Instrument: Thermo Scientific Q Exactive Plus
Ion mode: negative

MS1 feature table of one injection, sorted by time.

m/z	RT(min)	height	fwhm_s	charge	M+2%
499.3103	13.21	6.3e5	5	1	-
464.1600	13.21	3.6e5	3	1	-
415.2107	13.21	3.3e5	2	1	-
538.3544	13.21	2.5e5	2	-	-
425.1493	13.21	2.3e5	4	-	-
241.1813	13.21	2.0e5	3	-	-
361.1331	13.21	1.5e5	3	-	-
539.3591	13.21	1.5e5	5	1	-
407.1386	13.21	1.4e5	2	-	-
432.2395	13.21	1.4e5	2	-	-
523.2742	13.21	1.1e5	6	1	-
520.3649	13.21	1.1e5	4	-	-
379.1439	13.21	7.3e4	3	-	-
681.1682	13.23	7.8e5	5	1	2
720.1792	13.23	3.7e5	5	1	-
698.1584	13.23	2.3e5	4	1	-
517.3157	13.23	1.3e5	7	1	-
487.2916	13.23	1.1e5	15	1	-
527.3053	13.24	2.9e5	9	1	-
419.2808	13.24	2.4e5	5	1	-
491.3381	13.24	2.1e5	4	-	-
311.2232	13.24	1.9e5	4	1	-
190.9287	13.25	7.7e5	30	1	-
700.1569	13.25	6.4e5	2	1	-
678.1362	13.25	3.3e5	2	-	-
326.9036	13.25	1.3e5	26	-	-
363.2160	13.25	7.2e4	5	-	-
297.1533	13.27	8.1e5	14	1	5
356.2812	13.27	1.5e5	3	-	-
258.9162	13.27	1.5e5	26	-	-
270.2079	13.28	4.8e5	6	1	-
745.1810	13.28	4.0e5	6	1	-
784.2146	13.28	1.8e5	6	1	-
550.1112	13.28	1.7e5	5	-	-
762.1934	13.28	1.3e5	5	1	-
343.2283	13.28	1.3e5	3	-	-
299.9195	13.28	7.6e4	28	-	-
549.2899	13.29	1.4e5	5	1	-
538.1794	13.29	7.7e4	2	1	-
452.2787	13.30	4.8e5	3	1	-
533.1454	13.30	1.4e5	2	-	-
725.1582	13.30	6.9e5	2	1	-
764.1914	13.30	3.0e5	2	1	-
742.1484	13.30	1.6e5	2	-	-
759.5339	13.32	1.2e5	7	1	-
339.2155	13.32	5.9e5	2	1	-
809.2168	13.32	2.4e5	5	1	-
572.1317	13.32	2.2e5	5	1	-
407.2030	13.32	1.5e5	2	-	-
315.2543	13.32	1.5e5	3	-	-
371.1530	13.32	9.7e4	2	-	-
826.2076	13.32	8.7e4	4	-	-
317.2334	13.32	7.6e4	2	-	-
614.1232	13.33	5.9e5	4	1	-
449.3275	13.33	2.0e5	3	1	-
587.1044	13.33	1.3e5	4	1	37
848.2533	13.33	1.3e5	4	-	-
493.3534	13.33	9.7e4	4	1	-
665.1203	13.33	8.3e4	4	1	-
789.1936	13.35	2.7e5	3	1	-
267.1969	13.35	2.3e5	2	1	-
363.2157	13.35	2.0e5	3	-	-
433.2963	13.35	1.8e5	5	1	-
828.2060	13.35	1.5e5	3	1	-
806.1842	13.35	8.7e4	3	-	-
478.2943	13.35	7.4e4	4	-	-
473.3276	13.35	7.0e4	5	1	-
101.9809	13.36	5.7e5	47	-	-
168.9868	13.36	1.6e5	47	-	-
845.2432	13.36	1.6e5	2	1	-
313.2389	13.36	1.0e5	5	-	-
173.9264	13.38	1.3e5	26	-	-
398.3280	13.38	8.5e4	2	-	-
552.3313	13.38	8.3e4	24	-	-
571.1399	13.38	1.3e5	2	-	-
588.1303	13.38	1.1e5	2	-	-
678.1359	13.39	7.6e5	4	1	3
491.3383	13.39	2.2e5	5	1	-
581.0142	13.39	1.6e5	2	-	-
651.1170	13.39	1.5e5	4	1	31
509.3604	13.39	1.5e5	32	-	-
853.2329	13.39	1.1e5	3	1	-
566.3472	13.39	1.0e5	3	1	-
583.0111	13.39	8.8e4	2	-	-
365.9144	13.39	7.7e4	24	-	-
892.2460	13.39	7.3e4	2	-	-
185.9497	13.40	1.9e5	28	-	-
873.2567	13.40	1.2e5	6	1	-
129.9758	13.40	1.2e5	48	-	-
221.1551	13.40	2.8e5	2	1	-
411.3597	13.40	2.8e5	2	1	-
364.2172	13.40	7.8e4	7	-	-
439.2470	13.42	2.8e5	5	1	-
285.2076	13.42	1.2e5	3	-	-
253.9373	13.42	8.9e4	27	-	-
508.3564	13.42	4.7e5	32	-	-
370.2965	13.42	1.9e5	2	-	-
537.2899	13.42	1.6e5	6	1	-
729.1330	13.42	1.1e5	5	1	-
635.1521	13.43	6.5e5	3	1	-
742.1482	13.43	4.2e5	4	-	-
345.2437	13.43	1.5e5	3	1	-
652.1426	13.43	1.5e5	2	-	-
937.2728	13.43	9.0e4	5	1	-
674.1631	13.44	2.8e5	3	1	-
373.0454	13.44	1.4e5	3	-	-
191.0076	13.45	6.3e5	14	1	-
621.1251	13.45	4.0e5	3	-	-
1197.2760	13.45	2.6e5	3	1	-
485.1160	13.45	2.1e5	4	1	-
80.0118	13.45	1.9e5	4	-	-
389.1972	13.45	1.5e5	3	-	-
259.1917	13.45	1.2e5	3	-	-
275.1689	13.45	1.2e5	3	-	-
793.1684	13.45	1.1e5	4	1	-
645.0263	13.45	1.1e5	3	-	-
394.8908	13.45	9.4e4	14	-	-
487.3069	13.45	8.1e4	4	1	-
611.0963	13.45	7.7e4	3	-	-
745.1808	13.46	1.8e5	4	-	-
715.1292	13.46	1.0e5	4	-	-
743.1510	13.46	9.8e4	4	-	-
784.2146	13.46	9.7e4	4	1	-
80.5754	13.46	8.5e4	4	-	-
478.2942	13.47	3.6e5	3	1	-
269.2125	13.47	2.5e5	3	-	-
385.2387	13.47	2.5e5	3	1	-
373.2387	13.47	1.3e5	3	1	-
247.1706	13.49	8.4e5	3	1	-
699.1647	13.49	7.4e5	3	-	-
243.1968	13.49	6.1e5	3	1	-
738.1758	13.49	4.6e5	3	1	-
303.2180	13.49	2.5e5	3	-	-
716.1554	13.49	2.4e5	2	-	-
477.3588	13.49	2.0e5	4	1	-
405.2651	13.49	1.0e5	4	-	-
828.2057	13.50	5.1e5	4	1	6
347.2443	13.50	3.6e5	4	1	-
806.1843	13.50	2.7e5	4	1	-
436.2838	13.50	2.0e5	3	-	-
405.3013	13.50	1.1e5	4	-	-
779.1643	13.50	7.5e4	4	-	-
391.2707	13.51	3.9e5	3	-	-
435.2970	13.51	2.5e5	3	-	-
451.3070	13.51	1.6e5	4	1	-
479.3225	13.51	1.3e5	3	-	-
639.3963	13.51	1.1e5	4	-	-
462.1810	13.51	1.0e5	4	1	-
605.3575	13.51	8.0e4	4	-	-
763.1996	13.52	4.4e5	3	-	-
802.2116	13.52	4.2e5	2	-	-
780.1908	13.52	1.8e5	2	-	-
853.2327	13.53	6.7e5	4	1	-
892.2460	13.53	3.0e5	4	1	-
870.2238	13.53	1.9e5	4	1	-
495.2799	13.53	1.2e5	10	1	-
539.3417	13.53	1.1e5	6	1	-
873.2566	13.53	8.7e4	8	-	-
373.0456	13.55	5.5e5	3	1	17
597.1332	13.55	4.5e5	3	1	6
636.1440	13.55	1.2e5	3	1	-
917.2490	13.56	3.8e5	3	1	-
827.2141	13.56	3.1e5	3	-	-
866.2511	13.56	2.8e5	3	-	-
307.1227	13.56	2.2e5	3	-	-
276.1972	13.56	1.9e5	2	-	-
956.2440	13.56	1.7e5	3	1	-
934.2401	13.56	1.3e5	4	1	-
708.5212	13.56	9.6e4	22	-	-
460.3069	13.56	7.9e4	2	-	-
937.2728	13.56	7.2e4	6	1	-
365.2311	13.58	7.8e5	3	1	-
343.2856	13.58	1.6e5	3	-	-
404.2421	13.58	1.1e5	3	-	-
700.1562	13.58	4.1e5	3	1	-
557.4578	13.58	4.1e5	27	1	-
678.1354	13.58	2.0e5	3	1	-
891.2541	13.58	2.0e5	2	-	-
930.2670	13.58	1.8e5	2	1	-
433.2186	13.58	1.8e5	3	1	-
397.1685	13.58	1.1e5	3	-	-
817.5772	13.58	9.6e4	8	1	15
472.2295	13.58	8.5e4	3	1	-
1020.2587	13.58	8.0e4	3	1	-
981.2459	13.59	2.0e5	3	1	-
908.2452	13.59	1.2e5	2	1	-
647.0231	13.59	1.2e5	3	-	-
562.3752	13.59	9.2e4	5	1	-
538.1789	13.60	5.5e5	4	1	17
645.0263	13.60	1.6e5	3	-	-
84.0078	13.60	1.4e5	7	-	-
293.2125	13.60	9.6e4	3	-	-
673.0619	13.60	7.6e4	3	-	-
84.0090	13.61	8.6e5	6	-	-
764.1911	13.61	6.0e5	3	1	5
742.1483	13.61	3.4e5	3	1	-
523.3644	13.61	3.3e5	5	1	-
421.2963	13.61	3.0e5	3	-	-
146.9661	13.61	2.6e5	3	-	-
366.2651	13.61	2.2e5	3	1	-
